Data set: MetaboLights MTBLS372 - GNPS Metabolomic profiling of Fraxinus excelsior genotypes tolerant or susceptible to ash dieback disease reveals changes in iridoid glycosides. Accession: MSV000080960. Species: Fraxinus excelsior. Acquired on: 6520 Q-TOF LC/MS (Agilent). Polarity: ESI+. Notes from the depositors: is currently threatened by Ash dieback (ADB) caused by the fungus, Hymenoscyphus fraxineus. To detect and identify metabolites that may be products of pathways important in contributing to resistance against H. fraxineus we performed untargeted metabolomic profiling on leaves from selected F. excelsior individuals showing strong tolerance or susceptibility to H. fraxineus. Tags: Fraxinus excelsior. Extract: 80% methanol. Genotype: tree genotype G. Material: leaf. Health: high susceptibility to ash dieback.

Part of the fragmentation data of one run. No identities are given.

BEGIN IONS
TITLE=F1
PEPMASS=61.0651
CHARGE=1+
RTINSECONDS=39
40.4945 207
40.5228 72
41.9859 144
43.0552 999
43.4585 131
44.0110 57
45.0188 101
48.9992 132
49.3599 47
51.9839 182
56.9616 100
END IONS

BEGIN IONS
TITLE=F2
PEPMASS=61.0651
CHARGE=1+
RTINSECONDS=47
40.4927 831
41.0403 167
41.0831 37
43.0534 999
43.1119 80
45.3467 47
END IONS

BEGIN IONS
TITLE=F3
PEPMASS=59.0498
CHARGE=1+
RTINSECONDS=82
40.4941 27
41.0377 122
43.0526 45
44.0254 30
44.0444 18
59.0500 999
END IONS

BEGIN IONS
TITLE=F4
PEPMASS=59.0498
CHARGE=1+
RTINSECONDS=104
40.4948 107
40.5723 12
41.0381 113
43.0199 28
43.0582 36
43.8071 17
59.0507 999
END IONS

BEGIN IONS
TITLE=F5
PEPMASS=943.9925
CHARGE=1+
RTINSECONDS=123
45.8998 82
136.0597 842
137.0667 154
137.1263 48
181.1686 55
217.2146 55
364.0918 52
366.4065 47
429.0849 50
480.7809 48
486.5025 47
499.6545 51
513.1926 82
553.8805 201
559.1011 47
609.6492 57
622.6124 49
667.2313 51
670.6119 52
722.6861 48
794.4583 107
807.0893 63
852.7568 47
880.4123 81
886.6044 88
929.6399 48
937.5636 65
943.9972 999
END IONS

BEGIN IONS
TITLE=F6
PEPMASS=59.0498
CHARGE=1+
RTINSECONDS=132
40.4936 151
41.0411 74
42.0369 105
43.0167 12
44.0595 30
53.7708 13
59.0491 999
END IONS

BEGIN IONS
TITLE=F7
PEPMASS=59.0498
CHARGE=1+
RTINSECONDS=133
40.4960 452
40.5530 22
40.5743 14
41.0136 250
41.0343 117
41.0679 14
41.1046 17
43.0188 36
43.0479 24
44.0132 34
59.0489 999
END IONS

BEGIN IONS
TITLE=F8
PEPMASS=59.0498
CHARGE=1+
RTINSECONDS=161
40.4931 127
40.5284 18
40.9959 29
41.0367 32
43.0213 80
44.0476 14
44.0627 14
59.0502 999
END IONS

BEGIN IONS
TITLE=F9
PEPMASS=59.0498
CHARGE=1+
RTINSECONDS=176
40.4950 999
40.5495 35
41.0028 72
41.0380 157
42.0067 50
42.0330 68
43.0168 169
43.0518 129
43.0731 45
46.5057 84
47.5098 89
49.9890 30
51.9840 35
59.0492 562
END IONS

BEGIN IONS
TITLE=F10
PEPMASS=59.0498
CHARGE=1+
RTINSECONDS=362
40.4938 78
40.5282 13
40.9978 12
41.0399 171
41.1018 20
41.4042 13
43.0223 40
44.0197 30
46.7625 13
59.0493 999
END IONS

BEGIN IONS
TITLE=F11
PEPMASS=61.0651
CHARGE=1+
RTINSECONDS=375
40.4928 579
41.0382 407
41.0981 43
41.5664 51
42.0422 53
43.0536 999
43.1131 80
48.9989 128
57.8545 38
END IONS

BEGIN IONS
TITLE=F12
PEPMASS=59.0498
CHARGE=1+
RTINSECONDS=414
41.0396 72
42.0370 143
42.4894 55
43.0171 101
51.1938 28
59.0497 999
END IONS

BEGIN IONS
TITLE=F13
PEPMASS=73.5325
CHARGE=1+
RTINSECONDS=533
41.0396 53
42.0363 999
42.0893 73
42.5324 44
43.0256 117
43.0534 98
43.0738 68
43.3934 34
44.8501 35
45.0160 96
45.1607 61
46.5046 92
49.9855 179
51.9864 122
53.0219 333
53.0521 52
54.0143 67
55.0542 342
57.0294 124
58.9571 144
58.9876 65
59.0213 41
59.0482 678
60.0420 256
62.4888 73
63.6780 34
67.8666 40
69.9828 53
END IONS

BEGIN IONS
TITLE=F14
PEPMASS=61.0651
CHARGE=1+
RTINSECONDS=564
40.4927 801
40.5673 67
40.6680 73
41.6192 122
43.0155 452
43.0532 999
43.1113 60
44.1150 55
END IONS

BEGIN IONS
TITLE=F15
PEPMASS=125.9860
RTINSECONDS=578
40.9719 248
42.0324 88
43.0277 43
45.0458 35
56.0496 97
67.9723 45
68.9823 103
71.0537 40
84.9603 999
85.0454 36
85.0880 43
86.9551 59
96.9515 55
100.9326 37
108.0426 111
END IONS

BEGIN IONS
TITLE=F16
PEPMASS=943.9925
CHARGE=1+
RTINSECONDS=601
102.8996 65
136.0598 883
137.0525 201
226.0299 85
229.8918 76
244.1722 66
253.8846 77
281.1608 86
361.7995 92
463.1928 204
463.3426 65
477.0116 97
492.5674 65
537.7303 61
597.9988 142
615.0250 152
620.4626 90
675.8840 60
683.5984 209
721.3391 103
755.1563 148
757.3876 77
757.4320 60
757.7141 61
810.7667 134
812.9705 61
940.2550 74
943.9793 999
END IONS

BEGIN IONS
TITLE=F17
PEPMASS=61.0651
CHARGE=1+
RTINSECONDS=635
40.4933 999
43.0528 306
44.0159 89
49.0011 80
56.9730 40
END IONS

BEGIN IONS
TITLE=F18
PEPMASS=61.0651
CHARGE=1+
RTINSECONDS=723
40.4965 637
41.0378 336
43.0545 999
43.4134 94
44.0125 903
44.0438 229
44.0742 64
44.0900 45
51.6889 219
52.1457 45
END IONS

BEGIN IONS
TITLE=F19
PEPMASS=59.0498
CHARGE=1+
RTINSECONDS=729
40.4946 123
41.0391 130
42.0317 16
42.0617 7
43.0181 45
43.0577 45
59.0495 999
END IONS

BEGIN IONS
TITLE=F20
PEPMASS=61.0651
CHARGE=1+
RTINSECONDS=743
40.4942 808
40.9422 59
41.0375 301
43.0545 999
43.1056 104
44.0140 46
44.0551 95
45.1341 37
47.5054 217
48.9994 241
49.0387 44
53.1156 36
END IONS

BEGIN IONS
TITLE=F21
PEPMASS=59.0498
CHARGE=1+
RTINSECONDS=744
40.4912 13
41.0366 30
41.0653 7
42.0348 142
42.0748 12
43.0146 9
43.0548 101
43.1065 11
59.0498 999
END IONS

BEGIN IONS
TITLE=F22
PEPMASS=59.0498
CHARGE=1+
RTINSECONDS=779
40.0251 7
40.4951 75
40.6662 11
41.0414 140
41.0680 22
43.0219 33
43.0502 13
59.0502 999
END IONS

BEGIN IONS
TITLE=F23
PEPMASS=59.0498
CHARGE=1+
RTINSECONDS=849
40.4941 77
41.0399 170
41.3331 13
42.0642 7
43.0194 91
43.0523 104
43.1121 14
43.8160 12
44.0166 40
59.0491 999
END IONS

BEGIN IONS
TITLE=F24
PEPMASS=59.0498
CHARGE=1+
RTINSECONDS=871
40.4945 145
41.0388 165
41.0768 13
41.2174 15
42.0341 42
43.0530 86
44.0184 44
44.0497 11
59.0496 999
END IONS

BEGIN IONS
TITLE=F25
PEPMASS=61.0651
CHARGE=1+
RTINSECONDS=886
40.2646 92
40.2748 57
40.4937 905
41.0372 354
41.2848 118
43.0547 999
43.0818 103
43.4050 89
44.0123 637
44.0589 274
44.6842 57
47.1521 58
47.2545 82
END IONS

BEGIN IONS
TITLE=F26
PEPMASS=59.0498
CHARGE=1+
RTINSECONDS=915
40.4905 31
41.0395 128
42.0347 20
43.0201 29
43.0501 8
59.0501 999
END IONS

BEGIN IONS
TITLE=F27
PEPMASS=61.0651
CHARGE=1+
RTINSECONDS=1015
40.4954 646
40.5273 130
40.9722 154
41.0096 266
41.0359 240
41.1610 38
42.3356 62
43.0540 999
43.2996 51
43.4706 55
55.8715 45
56.9636 171
END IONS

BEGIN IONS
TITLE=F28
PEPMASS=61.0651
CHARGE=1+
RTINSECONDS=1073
41.0381 205
41.0680 69
41.1064 45
43.0157 169
43.0557 999
43.0981 48
43.1163 111
44.0153 144
48.8843 36
55.3392 36
56.9672 87
END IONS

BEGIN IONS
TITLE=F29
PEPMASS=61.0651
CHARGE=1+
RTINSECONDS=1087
40.4928 129
41.0374 216
42.6156 46
43.0544 999
44.1688 48
45.0505 52
53.8661 49
54.9847 80
57.5879 52
END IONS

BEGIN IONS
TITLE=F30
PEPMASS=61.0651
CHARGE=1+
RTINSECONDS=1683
40.4942 262
41.0386 999
41.4889 95
41.5141 66
42.0467 77
43.0535 338
43.8004 63
53.0168 309
56.6020 40
58.6481 47
END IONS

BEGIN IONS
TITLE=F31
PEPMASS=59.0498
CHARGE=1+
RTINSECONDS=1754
40.0254 19
41.0375 158
41.0677 12
42.0338 43
43.0140 48
44.0201 44
48.7371 13
59.0500 999
END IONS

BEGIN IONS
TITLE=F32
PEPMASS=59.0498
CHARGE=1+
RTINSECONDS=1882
41.0393 108
41.7339 11
42.0444 26
43.0153 49
43.0543 46
57.2897 11
59.0496 999
END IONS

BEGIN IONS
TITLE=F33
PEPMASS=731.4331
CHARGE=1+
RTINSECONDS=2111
107.0806 6
129.9903 6
184.0755 6
235.1250 8
453.2057 66
454.2151 7
519.2920 88
520.2814 13
521.2848 7
731.4326 999
END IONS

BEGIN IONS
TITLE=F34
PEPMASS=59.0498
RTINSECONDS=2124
41.0408 48
42.0410 37
43.0173 394
43.0525 65
43.0776 24
43.1808 27
44.0580 20
44.0753 22
59.0487 999
END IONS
